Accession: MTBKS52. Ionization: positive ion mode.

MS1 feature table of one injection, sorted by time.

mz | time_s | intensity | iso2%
107.069 | 591 | 4.1e0 | -
111.987 | 591 | 2.7e1 | -
158.005 | 591 | 1.3e1 | -
101.011 | 592 | 3.0e0 | -
201.011 | 592 | 2.9e1 | -
165.990 | 592 | 9.1e0 | -
303.893 | 593 | 1.4e1 | -
101.516 | 594 | 7.1e0 | -
102.126 | 594 | 5.1e0 | -
145.968 | 594 | 7.1e0 | -
182.993 | 595 | 3.7e1 | -
186.967 | 596 | 4.1e1 | -
146.979 | 596 | 5.1e0 | -
115.968 | 597 | 2.3e1 | -
156.975 | 597 | 6.7e0 | -
502.297 | 597 | 5.1e0 | -
110.521 | 597 | 5.1e0 | -
125.975 | 597 | 4.1e0 | -
145.952 | 598 | 1.2e1 | -
112.958 | 598 | 6.3e0 | -
184.992 | 599 | 2.1e1 | -
112.523 | 599 | 1.2e1 | -
169.979 | 599 | 8.4e0 | -
146.984 | 599 | 4.1e0 | -
138.995 | 600 | 7.4e0 | -
155.003 | 600 | 3.7e1 | -
111.524 | 600 | 2.4e1 | -
158.013 | 600 | 6.1e0 | -
114.973 | 601 | 8.4e0 | -
156.989 | 601 | 1.2e1 | -
183.082 | 601 | 8.6e0 | -
171.994 | 601 | 7.1e0 | -
100.512 | 602 | 3.2e1 | -
115.972 | 602 | 1.9e1 | -
294.214 | 602 | 4.1e0 | -
139.992 | 602 | 3.5e1 | -
130.973 | 602 | 3.1e1 | -
447.252 | 603 | 4.1e0 | -
143.965 | 604 | 2.3e1 | -
446.262 | 604 | 1.0e1 | -
145.945 | 604 | 6.2e0 | -
153.017 | 604 | 6.1e0 | -
293.217 | 604 | 1.6e1 | -
113.018 | 604 | 1.3e1 | -
318.316 | 604 | 5.1e0 | -
111.990 | 605 | 1.0e1 | -
201.016 | 605 | 3.0e1 | -
107.073 | 605 | 6.1e0 | -
102.129 | 607 | 4.7e0 | -
184.987 | 608 | 1.4e1 | -
141.003 | 609 | 1.2e1 | -
149.952 | 609 | 7.1e0 | -
659.380 | 610 | 2.4e1 | -
140.996 | 610 | 1.5e1 | -
366.153 | 611 | 2.0e1 | -
115.965 | 611 | 1.7e1 | -
700.384 | 611 | 1.6e1 | -
137.962 | 611 | 8.1e0 | -
299.207 | 611 | 2.9e1 | -
102.093 | 611 | 1.2e1 | -
110.523 | 611 | 6.1e0 | -
110.023 | 612 | 3.9e1 | -
169.985 | 612 | 1.7e1 | -
317.222 | 612 | 3.0e1 | -
102.097 | 612 | 1.6e1 | -
112.974 | 612 | 7.5e0 | -
367.160 | 613 | 3.3e1 | -
699.374 | 613 | 3.0e1 | -
695.408 | 613 | 1.3e1 | -
694.415 | 613 | 3.6e1 | -
115.972 | 613 | 2.5e1 | -
243.890 | 613 | 1.1e1 | -
183.996 | 613 | 7.1e0 | -
110.518 | 613 | 6.0e0 | -
101.013 | 613 | 5.1e0 | -
447.264 | 614 | 6.0e0 | -
128.957 | 614 | 4.3e1 | -
229.149 | 614 | 5.1e0 | -
659.392 | 615 | 2.2e1 | -
354.279 | 616 | 1.9e1 | -
113.025 | 616 | 9.1e0 | -
111.988 | 616 | 1.7e1 | -
731.305 | 616 | 1.1e1 | -
165.991 | 616 | 1.1e1 | -
107.076 | 616 | 6.1e0 | -
102.097 | 617 | 1.5e1 | -
112.523 | 617 | 1.5e1 | -
141.006 | 617 | 1.2e1 | -
367.655 | 617 | 6.1e0 | -
242.893 | 617 | 5.1e0 | -
317.221 | 618 | 3.5e1 | -
253.223 | 618 | 5.1e0 | -
370.174 | 618 | 4.1e0 | -
366.159 | 619 | 1.4e1 | -
112.969 | 619 | 1.4e1 | -
277.210 | 619 | 6.1e0 | -
155.000 | 620 | 2.9e1 | -
115.968 | 620 | 1.9e1 | -
498.309 | 620 | 1.2e1 | -
145.948 | 620 | 9.2e0 | -
